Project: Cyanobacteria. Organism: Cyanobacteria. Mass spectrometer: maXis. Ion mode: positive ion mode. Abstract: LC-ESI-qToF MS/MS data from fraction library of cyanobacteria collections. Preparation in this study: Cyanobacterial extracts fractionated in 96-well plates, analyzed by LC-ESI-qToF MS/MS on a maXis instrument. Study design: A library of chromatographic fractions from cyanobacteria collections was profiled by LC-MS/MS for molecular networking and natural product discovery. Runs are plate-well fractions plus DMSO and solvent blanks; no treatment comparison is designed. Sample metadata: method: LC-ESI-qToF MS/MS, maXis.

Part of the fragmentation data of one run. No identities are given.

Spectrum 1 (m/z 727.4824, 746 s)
strong (>30%): 685.438 686.436
medium (5-30%): 226.954 687.452 657.367 657.031 409.264 362.938 687.623 287.169 566.910 641.442
weak (<5%): 243.942 662.515 336.945 688.438 548.033 719.660

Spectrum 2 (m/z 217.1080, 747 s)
strong (>30%): 215.122
medium (5-30%): 137.107 81.077 174.121 175.081 187.064 215.089 175.129 199.030

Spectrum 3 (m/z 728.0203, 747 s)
strong (>30%): 685.435 686.439
medium (5-30%): 687.444 371.160 688.450 226.957 310.327 219.095 226.904 725.578 592.811 702.885 256.819 420.870 664.286 524.829 212.079 240.268

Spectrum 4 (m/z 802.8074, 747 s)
strong (>30%): 226.950 430.914 362.927
medium (5-30%): 498.893 158.964 566.890 226.910 632.364 800.868 799.502 286.244 526.942 760.820 378.329 702.860 520.597 719.459 360.207
